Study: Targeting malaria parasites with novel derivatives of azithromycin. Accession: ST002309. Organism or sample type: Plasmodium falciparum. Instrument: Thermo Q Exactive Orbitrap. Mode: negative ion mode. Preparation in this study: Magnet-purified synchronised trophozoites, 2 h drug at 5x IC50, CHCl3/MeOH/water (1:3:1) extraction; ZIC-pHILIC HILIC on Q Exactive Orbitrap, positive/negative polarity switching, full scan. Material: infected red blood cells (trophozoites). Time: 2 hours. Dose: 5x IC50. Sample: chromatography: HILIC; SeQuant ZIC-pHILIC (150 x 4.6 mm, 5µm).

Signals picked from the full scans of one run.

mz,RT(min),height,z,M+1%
225.204,0.28,3.5e4,-,-
225.138,0.80,3.3e4,-,-
225.198,0.85,3.2e4,-,-
225.197,1.05,3.2e4,-,-
867.445,1.24,3.1e4,-,-
225.123,1.46,4.4e4,-,-
225.118,1.56,4.2e4,-,-
437.939,1.61,3.1e4,-,-
222.086,1.67,3.4e4,-,-
225.179,1.69,3.2e4,-,-
225.198,1.81,3.2e4,-,-
225.124,1.89,3.4e4,-,-
101.061,1.96,4.2e4,-,-
225.125,2.07,3.1e4,-,-
523.940,2.07,3.0e4,-,-
485.851,2.12,3.6e4,1,25
154.037,2.19,5.9e4,-,-
96.988,2.26,3.8e4,-,-
96.970,2.39,5.8e4,-,-
129.056,2.41,3.1e4,-,-
96.988,2.42,3.7e4,-,-
96.970,2.47,5.0e4,-,-
145.984,2.51,3.2e4,-,-
394.853,2.56,3.1e4,-,-
273.917,2.62,3.1e4,-,-
408.855,2.64,3.6e4,-,-
101.981,2.76,3.0e4,-,-
355.873,2.81,3.6e4,-,-
180.926,2.81,3.4e4,-,-
96.970,2.84,5.9e4,-,-
246.943,2.84,5.4e4,-,-
225.197,2.84,3.3e4,-,-
89.025,2.86,3.1e4,-,-
462.869,2.91,9.1e4,-,-
522.807,2.92,4.1e4,-,-
264.909,2.92,3.0e4,-,-
207.954,2.96,4.2e4,-,-
1036.654,2.96,3.3e4,-,-
908.709,2.97,5.2e4,-,-
230.936,2.99,3.8e4,-,-
190.944,3.02,3.4e4,-,-
96.988,3.04,3.9e4,-,-
590.815,3.06,9.4e4,-,-
402.872,3.06,5.3e4,-,-
401.370,3.06,3.5e4,-,-
546.824,3.09,2.2e5,-,-
335.900,3.09,6.3e4,-,-
113.025,3.09,3.4e4,-,-
652.786,3.10,7.8e4,-,-
314.901,3.10,5.5e4,-,-
268.925,3.12,1.4e5,-,-
559.815,3.12,3.9e4,-,-
524.869,3.14,3.0e4,-,-
170.997,3.15,3.8e4,-,-
348.889,3.15,3.4e4,-,-
233.103,3.15,3.1e4,-,-
718.762,3.17,1.3e5,-,-
96.988,3.17,3.7e4,-,-
628.771,3.17,3.4e4,-,-
401.872,3.19,9.4e4,-,-
265.148,3.19,3.5e4,-,-
1014.672,3.21,4.7e4,-,-
441.864,3.21,3.6e4,-,-
526.840,3.21,3.1e4,-,-
368.384,3.24,4.1e4,-,-
431.869,3.24,3.7e4,-,-
696.779,3.24,3.5e4,-,-
295.907,3.25,6.3e4,-,-
507.836,3.25,4.3e4,-,-
189.943,3.27,5.9e4,-,-
453.851,3.30,3.1e4,-,-
378.886,3.32,2.1e5,-,-
930.691,3.32,1.0e5,-,-
336.898,3.32,6.6e4,-,-
389.878,3.32,5.4e4,-,-
348.388,3.32,5.3e4,-,-
802.744,3.32,4.8e4,-,-
656.139,3.32,3.8e4,-,-
758.756,3.32,3.4e4,-,-
568.834,3.34,6.5e4,-,-
225.124,3.34,3.5e4,-,-
579.814,3.34,3.3e4,-,-
674.797,3.35,3.4e4,-,-
96.970,3.40,5.3e4,-,-
261.138,3.44,9.3e4,-,-
853.483,3.45,8.0e4,1,66
120.046,3.45,4.6e4,-,-
103.015,3.45,3.4e4,-,-
221.155,3.47,7.0e4,-,-
263.135,3.47,4.3e4,-,-
85.727,3.49,1.2e5,-,-
879.499,3.49,7.4e4,-,-
236.106,3.49,6.4e4,-,-
742.501,3.49,5.5e4,-,-
817.502,3.49,5.4e4,-,-
957.718,3.49,5.3e4,-,-
714.478,3.50,1.9e5,-,-
983.733,3.50,1.7e5,-,-
1035.763,3.50,1.3e5,-,-
86.286,3.50,1.2e5,-,-
1038.782,3.50,1.1e5,-,-
1061.781,3.50,8.5e4,-,-
916.490,3.50,3.7e4,-,-
715.474,3.52,1.9e5,1,35
819.520,3.52,1.2e5,-,-
1007.732,3.52,1.2e5,1,57
791.486,3.52,9.1e4,-,-
88.393,3.52,7.5e4,-,-
451.304,3.52,7.0e4,-,-
85.501,3.52,3.3e4,-,-
86.062,3.53,1.9e5,-,-
87.729,3.53,1.7e5,-,-
820.521,3.53,1.1e5,-,-
460.298,3.53,1.1e5,-,-
855.499,3.53,1.1e5,-,-
95.952,3.53,1.0e5,-,-
92.838,3.53,1.0e5,-,-
85.838,3.53,6.9e4,-,-
88.617,3.53,5.4e4,-,-
825.555,3.55,2.0e5,1,54
724.501,3.55,1.6e5,-,-
87.506,3.55,1.4e5,-,-
984.738,3.55,1.3e5,-,-
86.286,3.55,1.2e5,-,-
85.948,3.55,1.2e5,-,-
85.503,3.55,9.1e4,-,-
493.372,3.55,4.3e4,-,-
725.507,3.56,1.5e5,-,-
850.554,3.56,1.5e5,-,-
803.568,3.56,1.1e5,-,-
93.062,3.56,5.1e4,-,-
360.237,3.56,4.7e4,-,-
1037.778,3.58,1.7e5,-,-
85.727,3.58,1.7e5,-,-
402.746,3.58,1.3e5,-,-
1033.749,3.58,1.2e5,1,50
757.490,3.58,6.6e4,-,-
88.393,3.58,6.3e4,-,-
92.952,3.60,2.2e5,-,-
830.496,3.60,2.1e5,-,-
831.502,3.60,2.0e5,-,-
1039.793,3.60,1.9e5,1,33
763.531,3.60,1.7e5,-,-
90.285,3.60,1.4e5,-,-
123.902,3.60,1.4e5,-,-
386.761,3.60,1.4e5,-,-
459.291,3.60,7.7e4,-,-
687.498,3.60,7.5e4,-,-
96.066,3.60,7.3e4,-,-
87.842,3.60,6.7e4,-,-
881.515,3.60,6.2e4,-,-
479.357,3.60,6.0e4,-,-
889.574,3.60,5.7e4,-,-
90.283,3.60,4.8e4,-,-
95.729,3.60,4.6e4,-,-
87.616,3.61,2.0e5,-,-
90.058,3.61,2.0e5,-,-
92.728,3.61,1.8e5,-,-
909.551,3.61,1.7e5,-,-
734.505,3.61,1.3e5,-,-
90.170,3.61,1.0e5,-,-
87.168,3.61,6.4e4,-,-
93.176,3.61,6.2e4,-,-
92.725,3.61,5.7e4,-,-
96.063,3.61,4.0e4,-,-
849.547,3.63,1.6e5,-,-
89.949,3.63,9.1e4,-,-
95.730,3.63,7.3e4,-,-
87.506,3.64,2.2e5,-,-
95.955,3.64,2.1e5,-,-
89.838,3.64,2.0e5,-,-
390.746,3.64,1.9e5,-,-
856.511,3.64,1.7e5,-,-
695.467,3.64,1.7e5,-,-
92.840,3.64,1.5e5,-,-
87.392,3.64,1.5e5,-,-
87.171,3.64,1.4e5,-,-
297.153,3.64,1.4e5,-,-
93.064,3.64,1.1e5,-,-
465.337,3.64,6.5e4,-,-
89.947,3.64,4.8e4,-,-
756.484,3.66,1.8e5,-,-
115.077,3.66,5.3e4,-,-
92.067,3.66,4.8e4,-,-
703.514,3.67,1.4e5,-,-
87.282,3.67,5.2e4,-,-
778.569,3.69,2.1e5,1,59
732.486,3.69,1.6e5,-,-
740.327,3.69,1.2e5,-,-
645.452,3.69,1.1e5,-,-
378.746,3.69,7.7e4,-,-
681.530,3.69,6.5e4,-,-
611.491,3.70,2.0e5,-,-
285.223,3.70,1.6e5,-,-
101.061,3.70,4.9e4,-,-
193.051,3.70,4.1e4,-,-
664.525,3.72,1.7e5,-,-
250.145,3.72,1.7e5,-,-
661.506,3.72,1.7e5,-,-
270.253,3.72,1.5e5,-,-
